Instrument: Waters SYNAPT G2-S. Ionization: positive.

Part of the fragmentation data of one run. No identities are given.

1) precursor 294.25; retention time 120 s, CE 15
294.25:100  294.24:32  289.31:39  285.19:33  285.11:36
271.29:67  243.18:66  217.02:36  200.01:46  189.40:45
175.84:33  171.99:36  170.01:45  164.27:33  118.11:36
104.11:41  89.97:34  87.13:33  80.24:39  59.45:34
53.75:39  50.26:35

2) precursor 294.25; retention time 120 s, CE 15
294.24:100  289.43:10  280.12:17  279.31:6  278.79:10
256.39:8  250.94:20  238.67:19  238.11:9  212.17:14
207.61:13  190.99:7  167.94:6  144.00:6  125.11:6
113.07:9  111.09:11  83.08:6

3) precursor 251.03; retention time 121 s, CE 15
251.23:52  248.51:64  246.12:61  202.21:55  194.35:48
192.32:60  181.07:44  176.94:48  161.42:49  150.68:45
147.07:51  144.11:51  124.73:75  120.59:73  104.98:100
101.56:50  86.99:69  81.77:52  81.32:79  62.03:48
52.79:78  51.76:94

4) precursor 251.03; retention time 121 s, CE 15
243.72:34  243.56:20  233.59:32  224.00:100  222.35:58
216.45:45  205.18:55  200.38:35  190.19:28  180.94:23
171.95:35  164.54:41  161.09:31  158.88:26  155.12:59
153.20:30  152.46:19  138.95:26  130.61:23  128.34:28
108.56:31  77.07:42

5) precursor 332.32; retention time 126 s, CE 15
332.32:100  331.98:4  297.91:2  286.81:3  285.18:3
262.59:2  261.06:4  241.27:10  240.26:47  219.01:2
219.01:2  211.72:3  206.67:2  189.00:3  162.99:2
162.99:2  154.00:7  101.32:3  91.05:15  77.40:2
65.53:2  56.10:2

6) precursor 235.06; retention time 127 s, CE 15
235.06:100  221.09:28  220.26:40  202.57:28  196.07:27
192.97:22  189.41:71  174.40:21  172.97:19  138.99:23
115.35:20  86.01:19  59.06:25  55.87:73

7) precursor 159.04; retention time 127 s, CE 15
159.05:100  149.02:49  141.03:27  132.02:47  130.50:25
117.03:76  111.54:42  98.99:40

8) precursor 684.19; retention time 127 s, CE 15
684.18:17  580.34:10  430.08:17  429.08:60  415.03:9
357.06:13  355.06:23  343.01:14  342.01:43  341.01:100
324.98:16  281.05:8  281.04:26  268.99:10  266.99:30
223.07:7  222.08:11  221.08:15  208.03:11  207.03:38
147.06:19  73.05:12

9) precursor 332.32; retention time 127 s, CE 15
332.32:100  262.06:3  261.06:1  261.05:2  251.06:1
241.27:7  240.26:32  219.02:3  214.09:1  202.98:1
194.98:3  182.99:1  182.96:1  162.98:1  138.95:1
122.95:1  121.10:1  92.06:1  91.05:12  79.05:1
65.04:1  58.07:1

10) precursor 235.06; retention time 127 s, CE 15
194.98:67  192.10:76  182.11:90  159.04:76  138.95:89
84.54:90  70.06:100

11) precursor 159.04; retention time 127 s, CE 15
159.05:100  129.03:54  117.00:46  105.97:34  101.00:54
89.02:39

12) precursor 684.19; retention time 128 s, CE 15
684.18:28  432.07:7  431.08:22  430.08:16  429.08:42
401.98:7  400.98:26  357.05:8  355.06:46  343.01:12
343.00:9  342.01:23  342.00:8  341.01:100  283.04:11
281.04:17  266.99:10  221.08:33  208.03:12  207.03:34
147.06:17  73.05:16
